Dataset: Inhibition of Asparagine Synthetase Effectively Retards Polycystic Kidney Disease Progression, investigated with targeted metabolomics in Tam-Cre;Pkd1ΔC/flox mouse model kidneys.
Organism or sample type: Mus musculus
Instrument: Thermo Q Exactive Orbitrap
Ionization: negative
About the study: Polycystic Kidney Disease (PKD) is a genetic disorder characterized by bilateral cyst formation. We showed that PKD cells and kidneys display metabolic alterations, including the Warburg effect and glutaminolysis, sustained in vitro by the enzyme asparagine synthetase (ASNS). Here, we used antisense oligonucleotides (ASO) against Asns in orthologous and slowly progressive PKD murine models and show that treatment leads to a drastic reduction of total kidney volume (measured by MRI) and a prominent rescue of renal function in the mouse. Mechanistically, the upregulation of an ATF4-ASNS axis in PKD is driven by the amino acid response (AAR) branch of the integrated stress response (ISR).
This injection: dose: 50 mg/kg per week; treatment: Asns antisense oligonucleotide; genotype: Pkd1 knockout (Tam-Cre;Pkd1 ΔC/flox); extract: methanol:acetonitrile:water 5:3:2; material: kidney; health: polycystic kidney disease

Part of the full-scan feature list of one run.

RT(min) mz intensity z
3.74 259.119 2.2e5 -
3.74 136.863 1.8e5 -
3.74 73.030 1.7e5 -
3.74 389.296 1.5e5 -
3.74 806.498 1.5e5 -
3.74 185.082 1.3e5 -
3.74 229.108 1.3e5 -
3.74 127.040 1.2e5 -
3.74 902.522 1.2e5 1
3.74 819.496 1.1e5 -
3.74 217.108 1.0e5 -
3.74 116.035 1.0e5 -
3.74 199.061 9.6e4 -
3.74 124.007 9.6e4 -
3.74 289.129 9.4e4 -
3.74 243.124 9.4e4 -
3.74 808.513 9.4e4 1
3.74 240.077 9.1e4 -
3.74 418.299 9.1e4 -
3.74 306.040 8.2e4 -
3.74 168.034 7.9e4 -
3.74 233.103 7.5e4 -
3.74 341.197 7.2e4 -
3.74 271.082 7.2e4 -
3.74 453.271 6.6e4 -
3.74 345.155 6.0e4 -
3.74 677.449 5.9e4 -
3.74 315.109 5.3e4 -
3.75 790.539 6.2e5 1
3.75 145.051 4.5e5 -
3.75 782.498 4.3e5 1
3.75 215.092 4.0e5 1
3.75 834.529 3.9e5 1
3.75 774.545 3.9e5 1
3.75 788.523 2.9e5 1
3.75 389.292 2.7e5 -
3.75 75.009 2.6e5 -
3.75 138.971 2.4e5 -
3.75 467.287 2.4e5 -
3.75 788.545 2.3e5 1
3.75 161.046 2.3e5 -
3.75 786.529 2.2e5 1
3.75 173.082 2.1e5 -
3.75 103.040 1.9e5 -
3.75 115.040 1.9e5 -
3.75 193.028 1.7e5 -
3.75 257.103 1.5e5 -
3.75 85.171 1.5e5 -
3.75 898.491 1.5e5 1
3.75 306.197 1.1e5 -
3.75 231.124 1.1e5 -
3.75 140.986 1.1e5 -
3.75 874.597 9.5e4 -
3.75 315.145 8.8e4 -
3.75 317.161 8.8e4 -
3.75 87.045 8.6e4 -
3.75 257.139 8.6e4 -
3.75 778.561 8.1e4 -
3.75 161.100 7.9e4 -
3.75 82.946 7.3e4 -
3.75 185.046 7.3e4 -
3.75 389.331 7.1e4 -
3.75 737.537 7.0e4 -
3.75 170.046 7.0e4 -
3.75 227.041 6.8e4 -
3.75 419.320 6.2e4 -
3.75 85.283 6.2e4 -
3.75 131.071 5.4e4 -
3.75 826.561 5.6e5 1
3.75 802.560 5.3e5 1
3.75 473.385 4.9e5 -
3.75 804.577 4.5e5 1
3.75 836.581 4.5e5 1
3.75 740.525 4.3e5 1
3.75 299.099 4.1e5 -
3.75 701.594 3.8e5 1
3.75 747.566 3.4e5 1
3.75 449.295 3.2e5 -
3.75 840.533 3.1e5 1
3.75 742.539 2.7e5 1
3.75 922.490 2.6e5 1
3.75 714.508 2.6e5 1
3.75 535.403 2.0e5 -
3.75 524.278 1.9e5 1
3.75 367.215 1.8e5 -
3.75 403.325 1.6e5 -
3.75 618.485 1.4e5 -
3.75 838.560 1.2e5 1
3.75 716.524 1.2e5 -
3.75 820.563 1.1e5 1
3.75 500.279 1.1e5 -
3.75 383.317 1.0e5 -
3.75 876.507 1.0e5 -
3.75 794.548 9.5e4 -
3.75 877.510 9.2e4 -
3.75 713.495 9.2e4 -
3.75 113.061 8.9e4 -
3.75 547.422 8.6e4 -
3.75 908.511 8.3e4 -
3.75 786.508 7.5e4 -
3.75 90.059 7.4e4 -
3.75 315.181 7.3e4 -
3.75 451.291 6.9e4 -
3.75 301.166 6.4e4 -
3.75 700.529 5.8e4 -
3.75 878.591 5.3e4 -
3.76 830.592 5.0e5 1
3.76 876.612 2.6e5 1
3.76 888.576 2.4e5 1
3.76 814.561 2.3e5 1
3.76 854.592 2.3e5 1
3.76 890.591 2.2e5 1
3.76 792.576 2.0e5 1
3.76 824.581 1.7e5 1
3.76 96.065 1.6e5 -
3.76 687.578 1.6e5 1
3.76 579.358 1.4e5 1
3.76 892.607 1.4e5 1
3.76 790.560 1.3e5 1
3.76 125.900 1.2e5 -
3.76 237.098 1.0e5 -
3.76 862.561 9.1e4 -
3.76 862.596 8.7e4 -
3.76 96.176 8.5e4 -
3.76 93.398 8.5e4 -
3.76 894.622 8.3e4 -
3.76 770.513 8.2e4 -
3.76 171.048 7.1e4 -
3.76 90.731 7.0e4 -
3.76 93.846 6.7e4 -
3.76 876.576 5.6e4 -
3.76 94.511 5.4e4 -
3.76 84.621 5.3e4 -
3.76 735.522 5.3e4 -
3.76 411.170 1.1e5 -
3.77 366.222 2.9e5 -
3.77 155.866 8.0e4 -
3.77 582.378 7.9e4 -
3.77 402.359 7.9e4 -
3.77 123.902 2.7e5 -
3.77 153.869 2.0e5 -
3.77 745.550 2.0e5 -
3.77 187.098 1.7e5 -
3.77 568.362 1.7e5 1
3.77 554.346 8.7e4 -
3.77 221.801 5.6e4 -
3.78 602.347 6.7e5 1
3.78 160.936 2.8e5 -
3.78 588.331 1.8e5 1
3.78 136.863 1.1e5 -
3.78 134.047 1.1e5 -
3.78 223.798 5.7e4 -
3.78 234.976 3.6e5 -
3.78 236.971 1.5e5 -
3.78 217.003 1.3e5 -
3.78 235.974 1.3e5 -
3.78 316.117 1.1e5 -
3.78 201.113 1.0e5 -
3.78 144.923 5.4e4 -
3.78 612.331 3.0e5 1
3.78 450.359 2.3e5 1
3.78 156.991 1.7e5 -
3.78 281.249 1.4e5 -
3.78 436.343 1.1e5 1
3.78 422.328 5.7e4 -
3.78 142.975 5.3e4 -
3.79 171.103 4.1e5 -
3.79 119.035 1.7e5 -
3.79 157.087 1.4e5 -
3.79 243.160 7.5e4 -
3.79 229.145 7.4e4 -
3.79 173.118 7.2e4 -
3.79 360.839 2.8e5 -
3.79 242.176 2.6e5 -
3.79 280.866 2.2e5 -
3.79 201.893 2.1e5 -
3.79 180.941 1.5e5 -
3.79 185.118 1.4e5 -
3.79 318.885 1.1e5 -
3.79 162.931 1.1e5 -
3.79 526.315 6.3e4 -
3.79 343.213 5.3e4 -
3.80 278.870 5.6e5 -
3.80 96.960 5.4e5 -
3.80 103.004 2.5e5 -
3.80 418.810 1.8e5 -
3.80 238.912 1.7e5 -
3.80 416.814 1.5e5 -
3.80 240.908 1.3e5 -
3.80 279.870 1.1e5 -
3.80 176.949 1.0e5 -
3.80 156.997 9.7e4 -
3.80 484.364 8.9e4 -
3.80 258.918 8.1e4 -
3.80 285.207 7.6e4 -
3.80 436.821 5.7e4 -
3.80 199.134 5.6e4 -
3.80 290.903 5.5e4 -
3.80 292.899 5.5e4 -
3.80 85.030 5.2e4 -
3.80 271.191 5.2e4 -
3.80 478.294 6.0e5 1
3.80 277.874 3.4e5 -
3.80 88.988 2.7e5 -
3.80 356.848 2.6e5 1
3.80 213.150 1.9e5 -
3.80 96.976 1.3e5 -
3.80 178.945 1.1e5 -
3.80 236.916 8.6e4 -
3.80 133.014 7.4e4 -
3.80 295.130 6.9e4 -
3.80 592.326 6.8e4 -
3.80 311.169 6.7e4 -
3.81 98.972 4.9e5 -
3.81 354.852 1.5e5 1
3.81 161.914 1.3e5 -
3.81 143.108 7.9e4 -
3.81 227.165 6.7e4 -
3.81 158.993 6.5e4 -
3.81 199.897 2.1e5 -
3.81 279.233 1.1e5 1
3.81 191.020 1.1e5 -
3.81 147.947 7.0e4 -
3.81 352.856 5.8e4 -
3.81 204.904 5.2e4 -
3.82 196.902 6.6e5 -
3.82 157.123 3.8e5 1
3.82 137.892 1.8e5 -
3.82 159.894 1.4e5 -
3.82 156.895 1.3e5 -
3.82 197.901 1.1e5 -
3.82 164.896 9.0e4 -
3.82 482.349 8.6e4 1
3.82 594.342 4.0e5 1
3.82 162.893 2.3e5 -
3.82 132.900 2.3e5 -
3.82 160.893 1.6e5 -
3.82 240.871 1.6e5 -
3.82 161.894 9.3e4 -
3.82 239.871 6.3e4 -
3.82 257.176 5.2e4 -
3.83 172.958 1.8e5 -
3.83 866.555 9.3e4 1
3.83 171.139 2.7e5 1
3.83 588.331 2.2e5 1
3.83 564.331 1.9e5 1
3.83 604.326 1.5e5 1
3.83 580.326 1.4e5 1
3.83 552.331 1.4e5 1
3.83 242.873 7.6e4 -
3.83 342.247 6.7e4 -
3.83 255.197 6.4e4 -
3.83 135.895 5.2e5 -
3.83 608.357 2.1e5 1
3.83 274.879 1.2e5 -
3.83 238.870 1.1e5 -
3.83 234.872 9.5e4 -
3.83 328.232 5.2e4 -
3.84 634.373 2.7e5 1
3.84 763.561 6.1e4 -
3.84 271.228 5.9e4 -
3.84 842.556 5.6e4 -
3.84 154.947 5.2e4 -
3.84 580.362 4.5e5 1
3.84 80.917 4.3e5 -
3.84 339.003 1.4e5 1
3.84 378.242 1.1e5 -
3.84 269.212 8.9e4 -
3.84 185.155 7.9e4 -
3.85 236.870 7.2e4 -
3.86 106.041 1.7e5 -
3.86 196.904 6.8e4 -
3.86 118.927 2.0e5 -
3.86 648.388 8.8e4 1
3.87 176.895 9.4e4 -
3.87 96.970 2.8e5 -
3.87 199.170 1.0e5 -
3.87 299.044 6.1e4 -
3.87 78.959 5.8e4 -
3.88 272.883 6.5e5 -
3.88 192.911 3.2e5 -
3.88 176.895 7.8e4 -
3.89 273.883 1.3e5 1
3.90 620.393 1.6e5 1
3.90 192.911 2.7e5 -
3.90 594.341 6.8e4 1
3.91 674.404 8.9e4 1
3.91 76.970 5.3e4 -
3.92 217.854 5.9e5 -
3.92 78.919 4.0e5 -
3.92 161.100 1.4e5 -
3.92 236.887 6.9e4 -
3.92 74.025 1.6e5 -
3.93 114.934 3.3e5 -
3.93 196.895 8.5e4 -
3.93 234.820 6.6e4 -
3.94 292.837 3.2e5 -
3.94 214.859 2.9e5 -
3.94 372.808 1.9e5 -
3.94 218.852 1.4e5 -
3.94 109.041 5.3e4 -
3.95 155.002 4.7e5 -
3.95 78.919 4.2e5 -
3.95 106.041 2.2e5 -
3.96 114.934 3.2e5 -
3.96 334.797 1.5e5 1
3.97 339.796 1.1e5 -
3.97 373.808 6.2e4 -
3.98 94.981 5.8e5 -
3.99 117.929 6.7e5 -
3.99 340.796 2.5e5 1
3.99 296.829 2.0e5 -
3.99 293.837 5.3e4 -
3.99 394.756 5.2e4 -
4.00 316.779 4.2e5 1
4.00 337.797 1.7e5 1
4.00 316.890 1.6e5 -
4.00 314.785 6.9e4 -
4.00 338.795 1.9e5 -
4.00 237.871 1.0e5 -
4.00 272.820 6.6e4 -
4.01 80.917 4.1e5 -
4.01 114.934 2.8e5 -
4.01 158.893 8.6e4 -
4.01 257.846 8.1e4 -
4.01 336.796 1.1e5 -
4.02 338.761 5.9e4 -
4.02 256.846 3.4e5 -
4.03 160.893 1.5e5 -
4.03 109.041 1.1e5 -
4.03 121.030 8.7e4 1
4.05 126.965 4.4e5 -
4.05 78.919 4.1e5 -
4.06 114.934 2.4e5 -
4.08 117.929 5.2e5 -
4.08 141.017 4.5e5 -
4.08 114.934 2.5e5 -
4.09 109.041 1.4e5 -
4.09 99.006 1.2e5 -
4.10 162.893 1.8e5 -
4.12 192.911 1.5e5 -
4.12 156.895 1.1e5 -
4.14 352.945 7.6e4 -
4.14 99.006 3.7e5 1
4.14 162.960 9.5e4 -
4.14 228.932 7.5e4 -
4.14 376.907 6.3e4 -
4.14 182.989 5.9e4 -
4.14 127.001 4.9e5 -
4.14 204.971 2.2e5 1
4.14 181.009 1.5e5 -
4.14 270.942 1.2e5 -
4.14 286.974 9.7e4 -
4.14 176.984 8.8e4 -
4.15 246.981 1.1e5 1
4.15 100.986 9.5e4 -
4.15 310.935 9.4e4 -
4.15 392.938 5.7e4 -
4.16 109.041 2.0e5 -
4.16 121.030 7.5e4 -
4.17 221.121 1.7e5 -
4.19 68.014 1.7e5 -
4.20 117.929 3.8e5 -
4.22 106.041 4.3e5 1
4.22 109.041 2.4e5 -
4.23 126.965 4.2e5 -
4.23 68.014 2.3e5 1
4.23 121.030 7.5e4 -
4.23 107.025 5.3e4 -
4.23 99.006 2.3e5 -
4.24 117.929 3.8e5 -
4.26 114.934 1.7e5 -
4.26 68.014 2.3e5 -
4.27 117.929 3.7e5 -
4.28 127.001 2.8e5 -
4.28 98.025 2.1e5 -
4.28 96.970 1.1e5 -
4.28 121.030 8.2e4 -
4.29 78.919 3.6e5 -
4.30 107.025 5.9e4 -
4.30 99.006 1.8e5 -
4.30 192.911 1.2e5 -
4.30 122.036 6.0e4 -
4.31 99.006 1.5e5 -
4.32 127.001 2.5e5 -
4.32 107.025 5.7e4 -
4.32 159.894 1.0e5 -
4.32 121.030 8.6e4 -
4.33 122.036 6.1e4 -
4.34 78.919 3.7e5 -
4.36 122.036 5.5e4 -
4.37 74.025 2.8e5 -
4.37 97.041 2.2e5 -
4.37 72.009 1.2e5 -
4.37 122.036 7.7e4 -
4.37 107.025 7.4e4 -
4.38 117.929 3.5e5 -
4.38 195.906 3.1e5 -
4.38 109.041 2.4e5 -
4.38 92.025 1.3e5 -
